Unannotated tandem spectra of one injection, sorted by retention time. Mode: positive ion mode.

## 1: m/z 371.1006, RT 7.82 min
top: 285.0105 | mid: 197.0645, 267.0061, 267.1599, 267.9948, 268.9720, 283.0358, 284.0293, 286.0050, 299.0798, 299.1389, 300.0669, 303.0206, 339.0348 | low: 294.9489, 324.2299, 324.6656

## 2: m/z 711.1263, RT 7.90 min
top: 711.1279 | mid: 326.9750, 355.1604, 363.2523, 482.9879, 563.2156, 595.1378, 607.4832, 663.3084, 707.4627 | low: 191.0677, 362.9722, 375.2312, 414.7380, 416.0416, 420.9951, 467.2101, 501.0820, 529.1539, 587.2420, 601.5046, 612.7173, 637.2369, 654.2802, 662.3378, 667.3718, 681.6694, 709.2880

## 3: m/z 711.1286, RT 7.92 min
top: 711.1316 | mid: 285.0356, 296.7742, 325.9978, 328.7626, 357.0892, 376.9187, 420.6616, 443.9228, 479.9965, 491.8410, 554.1415, 574.2123, 574.8229, 575.4927, 692.3634, 708.5435 | low: 193.0805, 252.8864, 345.0724, 351.0016, 416.0462, 420.9977, 445.6692, 465.0486, 707.3907, 708.3848, 709.1516

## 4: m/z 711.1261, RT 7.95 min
top: 711.1256 | mid: 346.9637, 357.0640, 361.0288, 707.4005, 708.3945, 709.3920 | low: 120.9963, 238.9570, 288.0077, 296.0666, 301.0512, 313.1264, 332.2082, 359.0307, 359.0694, 363.9946, 417.0221, 468.2657, 472.2350, 579.1268, 598.0486, 609.3266, 633.0990, 635.0684, 652.1303, 668.9877, 707.6025

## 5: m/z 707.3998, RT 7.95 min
top: 707.3954 | high: 359.0284 | mid: 299.0637, 325.1406, 344.9737, 356.0753, 416.0386, 491.0479 | low: 201.0608, 221.0841, 281.0488, 285.0114, 304.0148, 326.7996, 345.9790, 355.0718, 358.0739, 361.0373, 415.8012, 417.0360, 419.9852, 420.9916, 461.9483, 478.9569, 489.0522, 495.0379, 553.0878, 591.3647

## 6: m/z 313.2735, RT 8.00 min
top: 225.0438, 266.9982, 283.0312 | high: 227.0229, 248.9885, 265.0211, 281.0534, 299.0610 | mid: 209.0110, 226.0415, 247.0074, 266.0184, 267.9943, 268.9967, 282.0546, 284.0407, 285.0269, 300.0571, 302.0578 | low: 191.0081, 194.9866, 205.0106, 208.0370, 229.0059, 243.0494, 286.0182, 287.1152, 300.1047

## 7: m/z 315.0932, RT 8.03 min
top: 266.9992, 283.0287 | high: 225.0431, 265.0197, 284.0315, 299.0600 | mid: 226.0431, 227.0227, 248.9874, 266.0200, 268.0010, 268.9948, 281.0515, 285.0299, 300.0649, 301.0544 | low: 192.9781, 207.0318, 209.0096, 223.0284, 223.0643, 229.0177, 247.0103, 269.9951, 282.0528, 286.0217, 287.0176, 302.0616

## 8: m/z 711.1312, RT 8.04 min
top: 711.1283 | low: 194.1238, 221.0865, 223.0624, 281.0532, 285.0110, 286.0202, 301.0612, 327.9702, 331.1167, 344.0390, 344.9720, 357.0691, 360.0277, 362.0479, 366.7179, 373.0704, 413.2069, 416.0374, 417.0261, 418.0408, 439.0103, 449.1872, 462.9439, 490.1494, 508.0484, 657.0360, 709.3693

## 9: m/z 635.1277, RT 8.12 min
top: 635.1306 | mid: 300.0646, 358.0726 | low: 223.0627, 224.0684, 225.0531, 268.9824, 271.0080, 282.0497, 283.0466, 285.0060, 286.0103, 299.0591, 301.0531, 301.0739, 302.0600, 304.0227, 319.2237, 334.9792, 350.0545, 355.0743, 356.0726, 357.0663, 362.0241, 364.0187, 429.0978, 460.9641, 587.2300

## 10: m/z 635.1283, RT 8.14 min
top: 635.1291 | mid: 299.0640, 355.0711, 356.0688 | low: 207.0381, 209.0770, 223.0686, 225.0392, 225.0624, 226.0405, 228.0339, 268.9821, 282.0522, 283.0494, 285.0219, 287.0051, 288.0028, 300.0650, 301.0610, 333.0116, 357.0723, 358.0739, 359.0649, 361.0227, 362.0266, 363.0241, 431.0890, 633.1691

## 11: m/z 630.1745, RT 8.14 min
top: 355.0716 | high: 223.0620, 225.0440, 285.0081, 299.0617, 356.0687 | mid: 266.9957, 281.0504, 300.0611, 301.0608, 341.0103, 357.0645, 359.0291, 429.0887 | low: 212.9589, 224.0646, 226.0426, 267.0421, 284.0252, 297.0962, 303.0215, 317.0741, 342.0118, 360.0281, 361.0449, 430.1129, 431.0910, 627.8917

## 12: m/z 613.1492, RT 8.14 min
top: 355.0689 | high: 223.0602, 285.0108, 299.0622, 356.0689, 357.0667, 359.0268 | mid: 225.0419, 226.0417, 271.0607, 281.0496, 286.0166, 300.0646, 304.0282, 333.2384, 373.0774 | low: 221.2235, 225.0702, 252.9604, 299.1062, 305.0139, 321.1643, 342.0210, 371.1163, 372.1160, 376.9309, 431.0956, 467.0597

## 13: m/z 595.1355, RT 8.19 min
top: 299.0633, 355.0684 | high: 223.0640, 225.0428, 227.0232 | mid: 226.0417, 248.9948, 257.8014, 267.0004, 281.0521, 283.1317, 284.0561, 285.0099, 300.0618, 301.0557, 352.0257, 356.0729, 357.0616, 358.0618 | low: 227.1835, 250.7949, 265.0282, 286.0106, 338.0346, 375.0735, 440.9749, 537.3817, 593.4049

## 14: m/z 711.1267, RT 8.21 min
top: 711.1257 | low: 222.9460, 223.0630, 224.0731, 225.0562, 299.0768, 300.0666, 301.0594, 305.0158, 342.0114, 343.0161, 344.0855, 355.0639, 357.0614, 358.0671, 359.0353, 360.0323, 361.0212, 363.0297, 416.0401, 417.0320, 418.0398, 420.9996, 477.1855, 491.0456, 551.0256, 693.1188, 694.1214

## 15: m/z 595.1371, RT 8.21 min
top: 299.0627 | high: 223.0622, 225.0394, 300.0612, 355.0694, 356.0659 | mid: 226.0432, 227.0160, 268.9910, 281.0509, 283.0375, 285.0123, 286.0037, 301.0582, 302.0633, 303.0140 | low: 187.0337, 208.0363, 227.0366, 228.0167, 229.0290, 244.9468, 266.9957, 267.9999, 297.0808, 357.0596, 358.0667, 397.2708

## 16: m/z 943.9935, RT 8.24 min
top: 943.9866 | high: 682.6318 | mid: 319.2623, 349.0052, 373.1058, 498.7788, 591.2435, 647.3205, 665.6219, 683.6526, 692.9410, 707.4604, 711.5146, 913.3323, 941.1347, 942.0615 | low: 520.8260, 583.8465, 623.0617, 685.8766, 716.9784, 737.0039, 737.3878, 742.9660, 783.5069, 796.4183, 878.5242, 940.1232

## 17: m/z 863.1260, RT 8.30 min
top: 863.1260 | mid: 336.2209, 358.1698, 417.0352, 419.0136, 562.8112, 581.1270, 861.1462 | low: 212.0071, 215.1758, 225.0569, 299.0604, 340.3324, 353.3001, 403.9691, 420.3674, 493.0395, 535.9681, 554.0067, 563.5048, 576.5622, 582.8120, 602.9749, 610.0325, 649.4341, 748.5540, 749.2074, 791.9861

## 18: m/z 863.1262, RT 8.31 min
top: 863.1276 | mid: 225.0490, 289.1592, 393.7987, 404.9977, 436.0310, 574.7624, 599.4976, 695.2939, 843.0991, 861.1430 | low: 221.1606, 227.0374, 326.9653, 341.0311, 343.0331, 371.1677, 391.0973, 434.7911, 450.8090, 508.8985, 536.9807, 565.2051, 600.4974, 603.5620, 689.1520, 824.9590, 846.0876

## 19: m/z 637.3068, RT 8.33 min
top: 581.2428 | high: 337.0213, 393.0847, 525.1827, 582.2501 | mid: 394.0817, 395.0905, 526.1903, 635.1270, 637.3052 | low: 227.0418, 247.0301, 275.1280, 324.9573, 344.0090, 349.3276, 351.1598, 377.1948, 378.9205, 421.0495, 423.9099, 507.2490, 512.9503, 583.2556, 603.3171, 616.4813, 634.1335, 635.2139

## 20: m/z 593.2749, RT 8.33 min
top: 593.2797 | mid: 213.0208, 219.0674, 234.1550, 300.0631, 313.1817, 321.2542, 332.7822, 354.0357, 367.0342, 433.1783, 523.0587, 564.2617 | low: 224.9319, 225.0414, 317.2071, 388.8720, 415.0067, 418.9887, 433.2335, 492.2434, 497.2339, 533.2551, 534.2505, 546.6013, 564.2227

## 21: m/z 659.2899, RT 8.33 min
top: 659.2803 | mid: 213.0351, 259.1572, 654.7527 | low: 227.1236, 275.9714, 510.2687, 543.2564, 545.9842, 582.2320, 640.3019, 644.4434, 657.5756

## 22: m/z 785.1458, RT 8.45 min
top: 785.1450 | high: 184.0697 | mid: 225.0615, 294.0544, 300.0464, 344.0174, 463.1024 | low: 185.0709, 355.0724, 365.1412, 392.0411, 418.0329, 418.9740, 425.8254, 477.2401, 492.0328, 509.0395, 519.2171, 551.4995, 563.0763, 565.0631, 603.5399, 615.4814, 641.4685, 723.7252, 725.5042, 782.2040, 782.4785

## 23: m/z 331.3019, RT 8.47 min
top: 313.2059 | high: 295.1964 | mid: 314.2151 | low: 158.9945, 173.0597, 173.1282, 183.0915, 189.1605, 193.1155, 209.0718, 209.1042, 220.9096, 221.0404, 224.0360, 227.0139, 237.2375, 245.1317, 249.2556, 255.1578, 257.1978, 270.1384, 277.1982, 279.2208, 285.2570, 303.1111, 313.2554, 317.2851, 329.1903

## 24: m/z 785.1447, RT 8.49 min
top: 785.1500 | mid: 184.0766, 357.0571, 418.9897 | low: 198.9704, 203.1757, 223.0783, 234.1236, 266.8858, 284.2911, 326.1836, 337.2754, 401.9833, 402.9577, 402.9857, 419.9820, 470.2042, 489.0464, 489.9786, 551.0336, 551.5181, 577.1485, 579.3605, 625.0449, 630.0741, 761.6444, 770.1582, 783.4085

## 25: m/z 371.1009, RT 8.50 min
top: 285.0101 | high: 267.0002, 268.9784, 299.0623, 303.0190 | mid: 268.0003, 281.0521, 286.0099, 287.0091, 300.0597 | low: 225.0465, 233.1366, 250.9695, 251.9664, 265.0181, 269.9791, 270.9801, 282.0581, 283.0272, 284.0790, 285.0611, 301.0536, 304.0221, 339.0350

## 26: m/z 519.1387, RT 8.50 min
top: 299.0616 | high: 281.0486, 344.9713 | mid: 221.0847, 265.0213, 283.0451, 285.0305, 300.0578, 301.0616, 326.9672, 345.9792, 359.0311 | low: 225.0413, 239.0933, 241.0918, 266.0154, 282.0526, 302.0639, 341.0149, 342.9994, 343.0244, 345.0114, 346.9701, 399.0084, 400.0164, 400.9844, 442.4820, 516.4109

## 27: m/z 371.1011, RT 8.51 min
top: 285.0088 | high: 266.9997, 268.9795, 299.0622 | mid: 281.0513, 283.0302, 286.0108, 300.0617, 303.0211 | low: 225.0442, 250.9682, 265.0220, 268.0009, 269.9774, 270.9725, 282.0522, 287.0081, 301.0615

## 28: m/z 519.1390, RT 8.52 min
top: 299.0609 | high: 281.0528, 300.0612, 326.9655 | mid: 225.0465, 239.0957, 284.0286, 285.0088, 344.9762 | low: 221.0834, 227.0221, 265.0191, 266.9967, 282.0539, 283.0256, 283.0495, 301.0511, 324.9890, 327.9648, 342.0184, 343.0096, 345.9803, 346.9763, 359.0296, 359.0866, 361.0403, 362.9996, 399.0127

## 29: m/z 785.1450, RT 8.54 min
top: 785.1469 | high: 184.0720 | mid: 357.0600, 358.0471, 494.2917 | low: 223.0660, 225.0553, 256.8433, 291.0035, 303.0573, 337.2831, 355.0660, 401.0005, 406.3266, 415.0365, 419.0085, 421.9905, 475.0181, 534.9589, 549.4469, 552.4980, 559.1533, 563.6794, 601.5096, 603.5335, 682.3079, 781.4917, 783.1006

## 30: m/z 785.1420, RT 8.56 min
top: 785.1426 | high: 184.0755 | mid: 185.0735, 224.0596, 275.2751, 284.9244, 297.2447, 301.0657, 327.9795, 346.9904, 348.9954, 357.0590, 367.0800, 398.0247, 425.0760, 475.1845, 548.6312, 549.0276, 599.4991, 602.5092, 625.0439, 672.6251, 701.5828, 767.1389, 782.4775, 783.5068 | low: 490.0438, 780.7274

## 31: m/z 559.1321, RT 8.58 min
top: 559.1307 | high: 301.0553 | mid: 209.0338, 223.0716, 225.0503, 228.0197, 251.0372, 268.9942, 287.0168, 296.0874, 300.0594, 345.0483, 358.0533, 377.0702, 487.3734, 495.3124 | low: 223.0148, 288.8308, 288.9978, 299.0541, 303.0140, 357.0651, 357.8218, 383.3147, 412.3694, 415.3364, 467.3904, 543.3161

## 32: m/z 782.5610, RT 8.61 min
top: 184.0736, 415.0331 | high: 356.0707 | mid: 223.0593, 281.0515, 299.0739, 300.0594, 328.0612, 329.2456, 332.0570, 341.0235, 345.9671, 355.0687, 358.0766, 359.0343, 361.0427, 400.9965, 416.0381, 417.0251, 418.9962, 490.0468, 534.9689, 597.4921, 602.5224, 624.9716, 643.8856, 682.6855, 753.5725

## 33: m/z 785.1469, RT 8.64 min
top: 785.1470 | mid: 184.0724 | low: 198.9732, 221.0883, 223.0651, 225.0432, 225.0624, 228.9981, 298.0905, 341.0193, 342.0256, 355.0724, 356.0708, 357.0676, 359.0348, 361.0279, 362.0256, 402.9843, 415.0360, 416.0368, 417.0317, 418.0376, 419.0192, 421.0055, 436.0510, 441.3253, 491.0517, 783.4988

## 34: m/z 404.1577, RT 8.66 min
top: 225.0425 | high: 299.0618 | mid: 223.0649, 226.0457, 281.0511 | low: 191.0030, 207.0314, 209.0070, 215.1228, 227.0422, 228.0249, 239.1004, 250.1727, 266.0259, 283.0250, 291.1596, 300.0607, 301.0641, 314.2065, 343.0461, 389.2617, 401.2877

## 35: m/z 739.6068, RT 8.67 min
top: 381.2958 | high: 566.5126 | mid: 467.1758, 565.5165 | low: 198.8616, 204.0682, 243.1521, 271.0835, 305.0876, 333.2810, 356.1247, 364.9832, 370.7386, 382.2939, 414.2726, 450.8008, 504.3508, 551.5010, 552.4960, 567.5241, 570.7985, 570.9651, 577.5406, 593.5426, 601.5265, 687.4901, 737.4521, 737.6426

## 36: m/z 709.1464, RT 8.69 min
top: 709.1463 | mid: 301.0616, 355.0697 | low: 223.0589, 224.0636, 282.0453, 287.0107, 299.0932, 300.0652, 301.0273, 314.2944, 328.2439, 341.0286, 342.0143, 357.0636, 358.0716, 359.0354, 376.3244, 382.2996, 382.3284, 495.1427, 502.9958, 503.1102, 535.3071, 575.3672, 609.2543, 707.1836, 707.4182

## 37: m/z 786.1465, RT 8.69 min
top: 786.1453 | high: 184.0724 | mid: 185.0775, 223.0647, 300.0928, 301.0603, 321.0086, 375.0833, 495.2094, 551.5342, 575.4989, 690.3220 | low: 177.1668, 281.1047, 285.0020, 360.2591, 361.0267, 490.0545, 511.8164, 525.3589, 536.9561, 589.5555, 600.5160, 601.5135, 734.6095, 735.3411, 772.6035, 784.1674

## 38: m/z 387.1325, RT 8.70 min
top: 299.0637 | high: 281.0505 | mid: 265.0162, 283.0286, 301.0638 | low: 221.0098, 225.0417, 226.0396, 232.9777, 254.9631, 266.0220, 266.9932, 268.0051, 269.0989, 282.0473, 283.1542, 286.0321, 298.8112, 300.0711, 302.0670, 333.1955, 355.8502, 384.2979, 385.2907

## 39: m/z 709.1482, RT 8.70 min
top: 709.1453 | mid: 173.0753, 180.1388, 240.0543, 252.9847, 294.9135, 297.0877, 312.8333, 344.9660, 357.0663, 358.0670, 377.0902, 383.8568, 424.3462, 425.2706, 586.4829, 691.3990, 706.4566, 707.1760, 707.4742 | low: 281.0514, 354.0560, 356.0658, 363.8145, 366.0881, 375.0724, 517.0307, 573.2172

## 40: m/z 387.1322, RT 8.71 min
top: 299.0598 | high: 281.0519 | mid: 225.0406, 265.0204, 283.0315, 300.0630, 301.0600 | low: 190.9994, 226.0354, 227.0212, 266.0182, 267.0067, 282.0555, 284.0359, 285.0181

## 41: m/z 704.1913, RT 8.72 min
top: 299.0613, 355.0699 | high: 223.0625, 357.0726, 359.0281 | mid: 224.0633, 225.0440, 281.0491, 285.0076, 300.0637, 341.0151, 356.0688, 373.0922, 429.0898 | low: 227.0429, 267.0035, 268.9777, 282.0507, 287.0089, 297.0792, 301.0627, 342.0241, 360.0367, 361.0323, 371.1009, 374.0853, 375.0804, 563.5148

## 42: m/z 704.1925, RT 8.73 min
top: 299.0610, 355.0695 | high: 223.0632, 356.0695, 359.0274, 429.0892 | mid: 224.0645, 225.0415, 281.0504, 285.0100, 300.0634, 357.0682, 360.0291, 430.0865 | low: 226.0409, 227.0285, 267.0011, 283.0300, 297.0844, 301.0571, 303.0212, 341.0182, 358.0688, 361.0278, 371.0970, 373.0786, 374.0787, 431.0822

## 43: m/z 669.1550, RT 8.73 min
top: 299.0590, 355.0694 | high: 359.0304 | mid: 223.0603, 227.0197, 267.0027, 281.0518, 285.0088, 300.0594, 301.0555, 356.0711, 357.0693 | low: 224.0702, 225.0401, 268.0013, 286.0054, 287.0061, 303.0099, 311.2792, 341.0324, 371.1064, 373.0761, 386.2312, 429.0893, 431.3404, 573.4905, 577.3564, 648.6425

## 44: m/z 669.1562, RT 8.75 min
top: 355.0707 | high: 281.0500, 299.0634 | mid: 225.0477, 266.9987, 282.0478, 285.0106, 300.0666, 356.0689, 357.0657, 359.0281, 397.2365, 430.0892 | low: 209.0079, 223.0590, 226.0513, 247.0198, 283.0510, 287.0111, 297.0800, 299.1065, 373.0847, 388.0080, 427.2373, 492.4525, 574.5175, 627.4462, 632.4362

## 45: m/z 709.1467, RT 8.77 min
top: 709.1553 | mid: 209.1137, 223.0589, 225.0624, 267.9908, 281.0501, 282.0570, 282.0817, 283.0526, 299.0581, 356.0716, 357.0656, 358.0706, 359.0864, 361.0258, 374.0983, 375.1573, 392.3307, 425.2811, 430.0862, 431.0931, 503.1666, 547.4157, 590.5063, 604.5214, 611.4833, 705.5112, 707.1756

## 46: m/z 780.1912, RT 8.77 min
top: 355.0712, 359.0280, 415.0333 | high: 299.0613, 356.0714, 357.0542, 360.0300, 416.0374 | mid: 184.0723, 223.0633, 224.0623, 225.0397, 239.0947, 281.0492, 285.0075, 300.0651, 303.0195, 341.0214, 344.9778, 358.0487, 361.0279, 371.0978, 400.9834, 417.0362, 418.9993, 419.9900, 429.0896, 489.0564

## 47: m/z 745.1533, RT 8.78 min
top: 418.9947 | high: 285.0136, 400.9845, 419.9985, 534.9743 | mid: 221.1297, 225.0456, 239.1023, 281.0502, 299.0575, 341.0432, 344.9730, 344.9957, 355.0351, 355.0673, 356.0626, 357.0704, 370.7467, 401.9788, 402.9831, 415.0382, 420.9895, 475.0020, 476.0082, 489.0564, 491.0538, 603.5375 | low: 327.9727

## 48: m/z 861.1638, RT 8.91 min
top: 859.1666, 861.1658 | mid: 198.9538, 244.0350, 272.7885, 486.6870 | low: 237.2236, 259.1541, 284.8165, 286.0462, 333.2490, 337.2692, 356.0693, 376.8240, 410.2710, 433.0724, 446.9924, 501.1450, 501.3269, 545.0798, 551.1508, 575.5039, 578.5323, 619.2523, 692.9884, 701.0008, 743.5123, 859.4640

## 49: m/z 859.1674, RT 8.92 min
top: 859.1683 | low: 175.0749, 223.0711, 240.0972, 242.1061, 242.8497, 297.0557, 299.0666, 333.1495, 400.7366, 402.9848, 417.0271, 418.9899, 474.3004, 487.3942, 491.0372, 493.9961, 566.0806, 569.6269, 605.5367, 612.9362, 638.0907, 688.1978, 706.6318, 723.1091, 792.7865, 796.0879, 804.2169

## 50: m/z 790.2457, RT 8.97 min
top: 184.0749 | high: 237.0818, 355.0699 | mid: 224.0649, 282.0501, 285.0062, 337.0961, 341.0228, 342.0148, 356.1007, 360.0167, 371.1142, 399.8876, 415.0424, 419.0132, 576.5389, 603.5234, 617.4979, 649.4556, 663.4122, 696.2859, 733.4501 | low: 270.9721, 319.0213, 359.0307, 432.9745, 549.0147, 696.1718

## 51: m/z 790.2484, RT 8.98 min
top: 184.0728 | high: 359.0237 | mid: 223.0691, 224.0648, 237.0780, 281.0542, 285.0051, 297.0899, 299.0622, 355.0713, 356.0734, 360.0270, 387.1286, 418.9902, 426.9826, 429.0937, 431.0922, 605.5453 | low: 266.8421, 357.0786, 372.1056, 415.0339, 430.0769, 481.7719, 536.4878, 605.5844, 626.3949, 752.3759

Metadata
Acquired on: maXis
Method: C18 reversed phase, ESI, maXis Q-TOF
Run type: blank
Study: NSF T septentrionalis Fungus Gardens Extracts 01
